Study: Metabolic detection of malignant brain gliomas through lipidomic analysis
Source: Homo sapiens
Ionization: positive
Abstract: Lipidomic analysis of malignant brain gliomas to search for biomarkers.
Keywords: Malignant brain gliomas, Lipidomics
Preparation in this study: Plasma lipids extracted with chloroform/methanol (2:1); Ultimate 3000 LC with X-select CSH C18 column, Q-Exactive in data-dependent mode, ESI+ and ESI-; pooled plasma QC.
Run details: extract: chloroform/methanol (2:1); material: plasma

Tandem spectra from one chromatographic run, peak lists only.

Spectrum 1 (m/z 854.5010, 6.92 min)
strong (>30%): 184.0733
medium (5-30%): 86.0970 125.0000 185.0769 854.4918
weak (<5%): 60.0816 71.0736 87.1000 104.1076 146.9820 186.0772 785.5833

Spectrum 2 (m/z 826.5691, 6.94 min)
strong (>30%): 184.0734
medium (5-30%): 86.0970 125.0000 826.5725
weak (<5%): 60.0816 71.0737 185.0771

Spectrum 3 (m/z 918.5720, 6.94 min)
strong (>30%): 184.0734
medium (5-30%): 86.0970 125.0000 918.5757
weak (<5%): 71.0737 98.9847 104.1073 185.0770

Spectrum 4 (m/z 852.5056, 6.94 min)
strong (>30%): 184.0734
medium (5-30%): 86.0970 125.0000
weak (<5%): 60.0816 71.0737 87.1004 104.1073 146.9816 185.0771 630.5162 631.5214 784.5817 792.4778

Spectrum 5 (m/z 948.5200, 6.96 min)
strong (>30%): 184.0733
medium (5-30%): 86.0970 125.0000 185.0769 948.5221
weak (<5%): 71.0737 87.1004 98.9847 104.1074 671.5376 912.5500

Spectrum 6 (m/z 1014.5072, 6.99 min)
strong (>30%): 184.0733
medium (5-30%): 86.0970 125.0000 185.0769 1014.5104
weak (<5%): 71.0736 87.1003 98.9846 104.1074 198.0891 942.5587 978.5372 979.5343

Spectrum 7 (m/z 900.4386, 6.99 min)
strong (>30%): 184.0733
medium (5-30%): 86.0970 125.0001 900.4337
weak (<5%): 71.0736 87.1002 98.9847 104.1074 185.0767

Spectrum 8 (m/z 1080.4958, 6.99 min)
strong (>30%): 184.0734
medium (5-30%): 86.0971 125.0001 1080.4985
weak (<5%): 98.9847 104.1074 185.0771

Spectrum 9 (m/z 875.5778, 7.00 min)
strong (>30%): 184.0734
medium (5-30%): 86.0971 125.0001 857.5704
weak (<5%): 71.0737 104.1075 146.9817 185.0770 840.6151 858.5652

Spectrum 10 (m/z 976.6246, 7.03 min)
strong (>30%): 184.0733
medium (5-30%): 86.0970 124.9998 918.5761 919.5796
weak (<5%): 71.0736 104.1074 146.9816 185.0767 849.5516

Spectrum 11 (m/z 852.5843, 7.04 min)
strong (>30%): 184.0733
medium (5-30%): 86.0970 125.0000 852.5764
weak (<5%): 60.0816 71.0736 104.1074 146.9819 185.0771 784.5820 816.6138

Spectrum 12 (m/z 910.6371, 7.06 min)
strong (>30%): 184.0733
medium (5-30%): 86.0970 125.0000 852.5732
weak (<5%): 71.0736 98.9846 104.1073 185.0772 784.5786 816.6113 853.5784

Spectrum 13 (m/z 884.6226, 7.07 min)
strong (>30%): 184.0734
medium (5-30%): 86.0970 125.0000 826.5726 827.5761
weak (<5%): 71.0736 104.1073 185.0769

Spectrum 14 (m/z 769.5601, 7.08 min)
strong (>30%): 184.0734
medium (5-30%): 86.0970 125.0001
weak (<5%): 60.0816 71.0736 104.1074 185.0768 769.5648

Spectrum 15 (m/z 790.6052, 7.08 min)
strong (>30%): 184.0734
medium (5-30%): 86.0970 125.0000 732.5550 733.5574
weak (<5%): 60.0817 104.1074 185.0769

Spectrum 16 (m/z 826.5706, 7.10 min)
strong (>30%): 184.0734
medium (5-30%): 86.0970 125.0000 826.5718
weak (<5%): 60.0816 71.0734 104.1073 185.0772

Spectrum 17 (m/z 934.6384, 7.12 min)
strong (>30%): 184.0734
medium (5-30%): 86.0970 125.0000 876.5875 877.5907
weak (<5%): 71.0737 104.1071 185.0771 198.0896 840.6111

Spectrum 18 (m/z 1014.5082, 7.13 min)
strong (>30%): 184.0734
medium (5-30%): 86.0971 125.0001 185.0771 1014.5114
weak (<5%): 71.0737 87.1000 98.9846 104.1073 198.0894 940.5559 941.5566 942.5596 976.5347 977.5333 978.5322 979.5389

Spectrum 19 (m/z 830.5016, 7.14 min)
strong (>30%): 184.0734
medium (5-30%): 86.0971 125.0001 185.0770
weak (<5%): 60.0816 71.0738 87.1003 98.9848 104.1075 186.0780 830.4907

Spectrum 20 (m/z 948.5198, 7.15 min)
strong (>30%): 184.0734
medium (5-30%): 86.0970 125.0001 185.0770 948.5230
weak (<5%): 71.0738 98.9846 104.1074 912.5442

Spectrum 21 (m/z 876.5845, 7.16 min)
strong (>30%): 184.0733
medium (5-30%): 86.0970 125.0000 876.5874
weak (<5%): 71.0736 98.9848 104.1074 185.0768

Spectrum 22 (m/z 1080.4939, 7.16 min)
strong (>30%): 184.0734 1080.4988
medium (5-30%): 86.0971 125.0000
weak (<5%): 98.9846 104.1077 185.0773

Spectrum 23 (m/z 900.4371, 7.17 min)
strong (>30%): 184.0734
medium (5-30%): 86.0971 125.0000 185.0772 900.4341
weak (<5%): 71.0737 98.9847 104.1073 146.9819 679.5214 680.5268

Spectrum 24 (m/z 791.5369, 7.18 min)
strong (>30%): 184.0734
medium (5-30%): 86.0971 125.0000 146.9821 572.5013 608.4742 791.5447
weak (<5%): 60.0816 71.0737 104.1071 185.0770 206.0547 609.4838 732.4623 732.5673 733.5568

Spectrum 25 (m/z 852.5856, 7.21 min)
strong (>30%): 184.0734
medium (5-30%): 86.0970 125.0000 852.5905
weak (<5%): 60.0816 104.1072 185.0773

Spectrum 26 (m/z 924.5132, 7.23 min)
strong (>30%): 184.0734
medium (5-30%): 86.0971 125.0000 185.0769 924.5267
weak (<5%): 71.0737 104.1072

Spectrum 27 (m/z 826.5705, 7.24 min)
strong (>30%): 184.0734
medium (5-30%): 86.0970 125.0001 826.5731
weak (<5%): 60.0816 71.0734 98.9844 104.1077 185.0768

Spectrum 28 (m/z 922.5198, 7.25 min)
strong (>30%): 184.0734
medium (5-30%): 86.0971 125.0001 922.5255
weak (<5%): 71.0737 98.9845 104.1074 185.0769

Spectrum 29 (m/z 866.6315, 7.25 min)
strong (>30%): 184.0734
medium (5-30%): 86.0970 125.0001 808.5852 809.5887
weak (<5%): 60.0816 71.0735 104.1076 185.0768 198.0887

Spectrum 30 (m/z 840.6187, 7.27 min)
strong (>30%): 184.0733
medium (5-30%): 86.0970 125.0000 782.5691 783.5723
weak (<5%): 60.0816 71.0737 104.1076 185.0770

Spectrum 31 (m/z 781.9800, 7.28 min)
strong (>30%): 184.0734
medium (5-30%): 86.0971 125.0001
weak (<5%): 60.0816 71.0736 104.1073

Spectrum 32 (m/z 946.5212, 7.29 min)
strong (>30%): 184.0734
medium (5-30%): 86.0970 125.0000 946.5156
weak (<5%): 71.0735 98.9846 104.1075 146.9820 185.0769 653.5114 654.5131

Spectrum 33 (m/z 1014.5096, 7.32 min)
strong (>30%): 184.0734
medium (5-30%): 86.0971 125.0000 1014.5140
weak (<5%): 71.0737 98.9847 104.1076 185.0770 978.5294

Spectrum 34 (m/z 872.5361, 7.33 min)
strong (>30%): 86.0970 146.9819 184.0734 804.5518
medium (5-30%): 125.0003 185.0774 621.4871 622.4845 805.5502
weak (<5%): 67.0550 71.0736 81.0704 87.1005 95.0859 745.4741 813.6188 814.5857 872.5265

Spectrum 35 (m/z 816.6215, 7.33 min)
strong (>30%): 184.0734
medium (5-30%): 86.0971 125.0001 758.5693 759.5728
weak (<5%): 60.0816 71.0736 104.1074 185.0769

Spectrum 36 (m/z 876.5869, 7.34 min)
strong (>30%): 184.0734
medium (5-30%): 86.0970 125.0000 876.5795
weak (<5%): 71.0737 98.9847 104.1074 146.9819 185.0769 588.3429 840.6132

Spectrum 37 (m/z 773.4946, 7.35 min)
strong (>30%): 184.0734
medium (5-30%): 86.0971 125.0000 185.0770
weak (<5%): 60.0816 71.0735 87.1005 98.9845 104.1074 186.0783 198.0886 773.4880

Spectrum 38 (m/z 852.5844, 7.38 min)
strong (>30%): 184.0734
medium (5-30%): 86.0970 125.0000 852.5879
weak (<5%): 60.0816 71.0736 104.1076 185.0771

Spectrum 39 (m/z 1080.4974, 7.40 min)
strong (>30%): 184.0735
medium (5-30%): 86.0971 124.9999 1080.4967
weak (<5%): 87.1006 91.9294 98.9847 104.1077 185.0770

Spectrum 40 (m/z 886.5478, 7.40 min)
strong (>30%): 184.0735
medium (5-30%): 86.0970 125.0002 283.0200 886.5551
weak (<5%): 91.9291 95.0858 97.9417 104.1075 105.0702 180.9069 185.0776 263.9781 583.5734 782.5669 802.6659 850.5665

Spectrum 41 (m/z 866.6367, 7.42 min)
strong (>30%): 184.0735
medium (5-30%): 86.0971 125.0002 808.5848
weak (<5%): 60.0817 71.0740 81.0706 104.1079 185.0765 198.0900 605.5417 809.5845

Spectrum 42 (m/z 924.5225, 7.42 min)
strong (>30%): 184.0734
medium (5-30%): 86.0970 125.0001 185.0771 924.5239
weak (<5%): 71.0736 91.0577 104.1072 285.0088 299.0631

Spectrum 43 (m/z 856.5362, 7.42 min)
strong (>30%): 184.0734
medium (5-30%): 86.0970 125.0000 185.0770 784.5825
weak (<5%): 60.0816 71.0735 98.9844 104.1072 186.0775 785.5819 820.5631 856.5414

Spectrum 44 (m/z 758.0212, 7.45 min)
strong (>30%): 184.0733
medium (5-30%): 86.0970 124.9999
weak (<5%): 60.0816

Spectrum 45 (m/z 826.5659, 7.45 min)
strong (>30%): 184.0734
medium (5-30%): 86.0970 125.0000 826.5723
weak (<5%): 60.0816 104.1076 185.0771

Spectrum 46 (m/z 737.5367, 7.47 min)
strong (>30%): 184.0734
medium (5-30%): 86.0970 125.0001 554.4704
weak (<5%): 60.0816 104.1075 185.0767 280.2621 555.4743

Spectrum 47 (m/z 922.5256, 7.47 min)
strong (>30%): 184.0734
medium (5-30%): 86.0970 125.0000 922.5242
weak (<5%): 71.0737 98.9844 104.1072 185.0773

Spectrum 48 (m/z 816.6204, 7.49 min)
strong (>30%): 184.0733
medium (5-30%): 86.0970 125.0000 758.5692 759.5745
weak (<5%): 60.0816 104.1075 185.0768

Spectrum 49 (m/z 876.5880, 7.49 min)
strong (>30%): 184.0734
medium (5-30%): 86.0970 125.0001 876.5855
weak (<5%): 71.0737 104.1074 185.0770

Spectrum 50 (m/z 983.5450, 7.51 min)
strong (>30%): 184.0734
medium (5-30%): 86.0970 125.0000 185.0771
weak (<5%): 71.0737 98.9846 104.1075 800.4916 924.5114 925.5196 926.5211 983.5422

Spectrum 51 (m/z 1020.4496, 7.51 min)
strong (>30%): 184.0734
medium (5-30%): 86.0971 125.0000 185.0769 1020.4561
weak (<5%): 71.0736 98.9846 186.0777 772.3739

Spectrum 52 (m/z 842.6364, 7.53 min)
strong (>30%): 184.0733
medium (5-30%): 86.0970 125.0000 784.5848
weak (<5%): 60.0816 71.0736 104.1073 185.0770 785.5880

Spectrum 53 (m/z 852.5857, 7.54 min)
strong (>30%): 184.0733
medium (5-30%): 86.0970 125.0000 852.5824
weak (<5%): 60.0816 71.0737 98.9845 104.1075 146.9818 185.0772 668.5990 669.5978

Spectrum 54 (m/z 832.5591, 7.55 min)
strong (>30%): 184.0733
medium (5-30%): 86.0970 125.0000 185.0770
weak (<5%): 60.0816 71.0736 104.1076 544.3399 800.5414 832.5539

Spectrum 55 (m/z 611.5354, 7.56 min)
strong (>30%): 280.2634
medium (5-30%): 281.2667 490.4620 491.4656
weak (<5%): 57.0706 69.0707 71.0862 81.0707 83.0864 95.0860 98.0606 109.1014 262.2528

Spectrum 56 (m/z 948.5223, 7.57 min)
strong (>30%): 184.0733
medium (5-30%): 86.0970 125.0000 185.0770 948.5161
weak (<5%): 71.0736 87.1001 98.9846 104.1072 146.9819 653.5092 654.5129

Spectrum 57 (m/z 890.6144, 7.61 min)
strong (>30%): 184.0734
medium (5-30%): 86.0970 125.0001 832.5391
weak (<5%): 71.0736 104.1074 185.0770 544.3425 831.5275 833.5465

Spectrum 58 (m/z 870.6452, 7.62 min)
strong (>30%): 184.0734
medium (5-30%): 86.0970 125.0001 812.5921 813.5912
weak (<5%): 104.1075 185.0774 198.0900

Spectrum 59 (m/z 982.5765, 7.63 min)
strong (>30%): 184.0734
medium (5-30%): 86.0970 125.0000 185.0771 924.5232 925.5269
weak (<5%): 71.0736 87.1004 98.9846 104.1075 146.9819 923.5291

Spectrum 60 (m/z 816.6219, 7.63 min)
strong (>30%): 184.0734
medium (5-30%): 86.0970 125.0000 758.5689 759.5727
weak (<5%): 60.0815 104.1074 185.0769 385.2738 386.2773
